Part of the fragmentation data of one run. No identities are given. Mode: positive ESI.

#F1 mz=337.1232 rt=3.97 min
very strong [over 50%]: 337.1281,319.1168
strong [15 to 50%]: 301.1068
medium [4 to 15%]: 284.0649,263.0329,255.1024,255.0244,250.1401,249.1606,229.1143,207.0265,175.0393,67.0523
weak [up to 4%]: 320.1189,320.0350,319.2558,283.0929,273.1107,260.0983,193.0440,187.1112,185.1262,136.0789

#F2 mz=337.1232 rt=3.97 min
very strong [over 50%]: 301.1069
strong [15 to 50%]: 319.1197,283.0973,257.1138,255.1011,189.0171
medium [4 to 15%]: 337.1246,302.1153,300.8911,284.0999,273.1109,265.0884,259.0913,247.0986,245.1181,245.0769,241.0468,237.0186,229.0510,207.0663,203.0328,199.0378,195.0125,193.0483,189.0555,187.0403,175.0355,137.0605,121.0287,115.0561,109.0638,107.0840,105.0702
weak [up to 4%]: 259.0612,215.0342,207.0339

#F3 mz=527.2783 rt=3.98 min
very strong [over 50%]: 329.1489,136.0754
strong [15 to 50%]: 199.1437,171.1491
medium [4 to 15%]: 362.2060,312.1202,263.1372,235.1434,166.0851,72.0802
weak [up to 4%]: 527.2837,428.2109,330.1518,317.1831,206.0826,193.0851

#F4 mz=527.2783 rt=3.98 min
very strong [over 50%]: 136.0755,72.0803
strong [15 to 50%]: 171.1479
medium [4 to 15%]: 166.0857,120.0811
weak [up to 4%]: 235.1417,206.0833,199.1422,146.0609,137.0785,121.0642,119.0494

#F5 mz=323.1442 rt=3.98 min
very strong [over 50%]: 323.1486
strong [15 to 50%]: 305.1381,287.1274
medium [4 to 15%]: 269.1162
weak [up to 4%]: 277.1461,261.1473,259.1304,205.0491,193.0501,189.0518,187.0401,175.0392,95.0841

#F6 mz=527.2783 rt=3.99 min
very strong [over 50%]: 329.1488,136.0754
strong [15 to 50%]: 199.1428,171.1483
medium [4 to 15%]: 527.2859,428.2203,362.2073,317.1847,312.1214,235.1431,72.0800
weak [up to 4%]: 330.1503,263.1406,196.0951,172.1519

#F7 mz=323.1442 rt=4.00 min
very strong [over 50%]: 323.1489
strong [15 to 50%]: 305.1384,287.1274
medium [4 to 15%]: 269.1160,259.1327
weak [up to 4%]: 261.1497,229.0827,217.0511,207.0657,193.0493,175.0397

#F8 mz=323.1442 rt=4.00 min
very strong [over 50%]: 287.1280
strong [15 to 50%]: 269.1170
medium [4 to 15%]: 305.1379,259.1324,217.0503,199.0394,193.0492,189.0546,175.0393,95.0846
weak [up to 4%]: 227.0683,215.0684,213.1273,205.0477,203.0703,203.0336,191.0354,187.0360,177.0558,121.1023,67.0543,43.0177

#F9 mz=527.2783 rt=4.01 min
very strong [over 50%]: 329.1493,136.0755
strong [15 to 50%]: 199.1436,171.1489
medium [4 to 15%]: 362.2094,330.1513,317.1883,312.1230,283.1458,263.1385,72.0810
weak [up to 4%]: 527.2839,272.1010,172.1526,166.0852,120.0440

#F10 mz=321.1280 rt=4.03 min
very strong [over 50%]: 303.1219
strong [15 to 50%]: 285.1095
medium [4 to 15%]: 275.1265,257.1169,243.1004,193.0484,175.0394
weak [up to 4%]: 227.0677,203.9993,203.0722,199.0781,191.1037,189.0547,187.0357,177.0558,171.0802,123.0459,111.0797,81.0695,55.0548

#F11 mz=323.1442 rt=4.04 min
very strong [over 50%]: 323.1482,287.1276
strong [15 to 50%]: 305.1376
medium [4 to 15%]: 269.1159,259.1312
weak [up to 4%]: 316.8836,288.1222,277.1423,263.1045,258.8183,241.0735,229.0877,219.1337,217.0874,193.0490,189.0544,187.0405,175.0414,157.0622,95.0860,85.0660

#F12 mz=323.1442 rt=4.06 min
very strong [over 50%]: 323.1479
strong [15 to 50%]: 305.1381,287.1277
medium [4 to 15%]: 269.1165,187.0376,95.0848
weak [up to 4%]: 291.0869,259.1352,245.0847,241.0736,217.0476,205.0477,204.0439,202.1093,181.0999,177.0898,175.0404,173.0201,161.0247,109.1002,91.0531

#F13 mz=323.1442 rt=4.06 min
very strong [over 50%]: 287.1279
strong [15 to 50%]: 269.1176
medium [4 to 15%]: 305.1363,259.1337,241.0737,215.0704,203.0334,189.0564,175.0394,95.0858
weak [up to 4%]: 241.1198,233.1497,231.0644,217.0489,201.0535,191.0657,173.0201,162.0304,119.0838,109.1007,107.0487,71.0497

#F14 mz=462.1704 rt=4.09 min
very strong [over 50%]: 426.1562,199.0865
strong [15 to 50%]: 444.1669,228.0768
medium [4 to 15%]: 462.1759
weak [up to 4%]: 240.0771,200.0890,171.0931

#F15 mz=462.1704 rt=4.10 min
very strong [over 50%]: 426.1557,199.0863
strong [15 to 50%]: 444.1650,228.0764
medium [4 to 15%]: 171.0921
weak [up to 4%]: 427.1602,187.0860

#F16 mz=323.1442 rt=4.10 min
very strong [over 50%]: 323.1475,305.1372,287.1273
medium [4 to 15%]: 277.1406,269.1159,259.1320,193.0489,175.0396
weak [up to 4%]: 287.0711,261.1472,241.0787,231.1324,227.0677,207.0649,207.0316,205.0473,189.0591,143.1062,119.0831,95.0872

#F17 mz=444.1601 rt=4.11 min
very strong [over 50%]: 426.1537,199.0869
strong [15 to 50%]: 444.1637,228.0772
medium [4 to 15%]: 427.1572,240.0762
weak [up to 4%]: 332.0420,200.0879,171.0908

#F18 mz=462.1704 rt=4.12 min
very strong [over 50%]: 426.1562,199.0865
strong [15 to 50%]: 444.1664,228.0765
weak [up to 4%]: 462.1761,427.1577,187.0857,171.0909

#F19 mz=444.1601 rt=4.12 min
very strong [over 50%]: 426.1560,199.0860
strong [15 to 50%]: 228.0759
weak [up to 4%]: 427.1608,200.0898,187.0878,171.0915

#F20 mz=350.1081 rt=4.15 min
very strong [over 50%]: 350.1118
strong [15 to 50%]: 204.0645,147.0549,120.0438
medium [4 to 15%]: 335.0655,332.1050,305.1117,304.1127,217.0614,199.0516,186.0569,176.0685,173.0669,160.0725,158.0577,134.0548,132.0445,130.0668
weak [up to 4%]: 288.1097,263.0501,261.0973,216.2475,210.0863,205.0572,130.1303

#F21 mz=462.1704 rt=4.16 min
very strong [over 50%]: 426.1559,199.0866
strong [15 to 50%]: 444.1653,228.0760
weak [up to 4%]: 462.1752,427.1560,187.0861,171.0919

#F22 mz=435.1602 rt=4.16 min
very strong [over 50%]: 417.1537,271.1073
medium [4 to 15%]: 435.1663,186.2217,147.0564
weak [up to 4%]: 332.1012,243.1100,213.1038,173.0702

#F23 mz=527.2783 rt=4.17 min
very strong [over 50%]: 527.2862
strong [15 to 50%]: 346.2118,281.1492
medium [4 to 15%]: 247.1434,219.1488,72.0804
weak [up to 4%]: 509.2774,492.2199,366.1506,362.2026,347.2173,301.1889,281.1075,199.1443,182.0822,120.0813

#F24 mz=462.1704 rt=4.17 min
very strong [over 50%]: 426.1563,199.0864
strong [15 to 50%]: 444.1663,228.0757
medium [4 to 15%]: 462.1740,187.0873
weak [up to 4%]: 427.1551,171.0892

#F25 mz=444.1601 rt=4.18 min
very strong [over 50%]: 426.1559,199.0856
strong [15 to 50%]: 228.0773
medium [4 to 15%]: 427.1617,417.1651,400.0226,323.1483,321.0393,234.1161,187.0878
weak [up to 4%]: 328.2012,228.1055

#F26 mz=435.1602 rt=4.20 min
very strong [over 50%]: 417.1560,271.1064
strong [15 to 50%]: 435.1618,186.2215
medium [4 to 15%]: 426.1290,332.1014,272.1119,147.0540
weak [up to 4%]: 400.2089,399.1445,355.1526,314.0957,217.0602,187.2221

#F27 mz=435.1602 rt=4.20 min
very strong [over 50%]: 271.1068
strong [15 to 50%]: 243.1125,186.2210
medium [4 to 15%]: 311.0957,227.1195,199.1223,199.0485,185.1072,147.0522,58.0644
weak [up to 4%]: 417.1545,406.1421,373.1566,332.0977,325.1096,288.1099,272.1118,217.0574,213.0997,211.1291,205.0601,183.0908

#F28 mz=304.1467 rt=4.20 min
very strong [over 50%]: 283.1166
strong [15 to 50%]: 302.1150,280.7715,256.0670,256.0449,241.0301,221.8892,84.0429
medium [4 to 15%]: 155.0693,56.0490

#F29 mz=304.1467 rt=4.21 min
very strong [over 50%]: 304.1494
strong [15 to 50%]: 281.1023,85.0252,43.0174
medium [4 to 15%]: 286.2123,265.0888,260.1538,215.0746,210.0557,204.0432,203.1066,158.0598,136.1111,107.0491,85.0473
weak [up to 4%]: 272.0840,187.0165,130.0630

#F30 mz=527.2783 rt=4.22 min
very strong [over 50%]: 527.2861
strong [15 to 50%]: 281.1495
medium [4 to 15%]: 410.2065,346.2131,265.1529,263.1396,247.1437
weak [up to 4%]: 509.2752,487.1819,486.6559,464.2003,428.2198,411.2083,359.2613,329.1512,301.1897,259.0976,248.1491,247.8280,219.1487,186.2190,136.0720,120.0775

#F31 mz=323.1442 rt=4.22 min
very strong [over 50%]: 323.1472
strong [15 to 50%]: 305.1359,287.1262,269.1173
medium [4 to 15%]: 308.0436,259.1302,203.0675,189.0521
weak [up to 4%]: 306.1357,288.1228,287.2841,287.1552,270.1073,237.0750,193.0485

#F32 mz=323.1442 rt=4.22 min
very strong [over 50%]: 287.1276
strong [15 to 50%]: 269.1160
medium [4 to 15%]: 305.1398,259.1352,227.0679,213.0524,203.0726,201.0538,199.0420,189.0548,175.0399,137.0242,125.0940,111.0799,67.0546
weak [up to 4%]: 305.9968,257.1195,243.1062,233.0702,217.0512,208.0396,204.0386,196.0953,189.0123,187.0438,185.0559,173.1342,109.1036,95.0838,83.0860

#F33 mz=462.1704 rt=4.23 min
very strong [over 50%]: 426.1548,199.0861
strong [15 to 50%]: 444.1666,228.0758
medium [4 to 15%]: 462.1743,427.1623,187.0849
weak [up to 4%]: 445.1687,240.0786,213.1020,171.0887,123.0806

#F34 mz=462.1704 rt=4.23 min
very strong [over 50%]: 199.0866
strong [15 to 50%]: 228.0766
medium [4 to 15%]: 426.1545,213.1031,171.0907
weak [up to 4%]: 444.1615,240.0765,187.0878

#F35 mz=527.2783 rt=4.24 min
very strong [over 50%]: 527.2836
strong [15 to 50%]: 281.1497,265.1561
medium [4 to 15%]: 428.2222,346.2120,301.1857,247.1429,235.1437,219.1495
weak [up to 4%]: 522.7393,519.9222,518.6619,510.2037,505.1681,486.1527,469.5547,468.9931,467.8661,410.2062,375.4038,365.6721,364.2250,296.3524,282.1519,266.1364,263.1397,236.1513,230.9225,199.1437,182.0871,152.0578,136.0722,120.0806

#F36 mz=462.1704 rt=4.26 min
very strong [over 50%]: 426.1563,199.0862
strong [15 to 50%]: 444.1662,228.0768
medium [4 to 15%]: 427.1640,251.1745
weak [up to 4%]: 462.1748,450.4457,445.1507,187.0874,171.0887,151.0743

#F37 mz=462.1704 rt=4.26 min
very strong [over 50%]: 199.0871
medium [4 to 15%]: 426.1548,228.0759,213.1021,171.0929
weak [up to 4%]: 246.0900,187.0875,185.1034,159.0918,122.0284

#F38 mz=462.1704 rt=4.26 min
very strong [over 50%]: 171.0915
strong [15 to 50%]: 228.0776,199.0864
medium [4 to 15%]: 213.1026,200.0831,185.1074,168.0818,154.0665,144.0797
weak [up to 4%]: 313.1112,211.0827,171.0525,118.0664,75.0251

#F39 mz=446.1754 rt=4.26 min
very strong [over 50%]: 428.1711
medium [4 to 15%]: 429.1778,410.1581,230.0932,199.0853
weak [up to 4%]: 446.1771

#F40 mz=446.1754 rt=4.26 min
very strong [over 50%]: 230.0925,199.0859
strong [15 to 50%]: 428.1714,171.0930
medium [4 to 15%]: 410.1568,400.1738,271.1015,216.0796,201.0924,200.0890,154.0640
weak [up to 4%]: 429.1740,423.7354,367.1132,246.0997,242.0888,217.1174,213.1028,144.0803

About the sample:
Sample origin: Penicillium atrosanguineum
Acquired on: 6545 Q-TOF LC/MS
Preparation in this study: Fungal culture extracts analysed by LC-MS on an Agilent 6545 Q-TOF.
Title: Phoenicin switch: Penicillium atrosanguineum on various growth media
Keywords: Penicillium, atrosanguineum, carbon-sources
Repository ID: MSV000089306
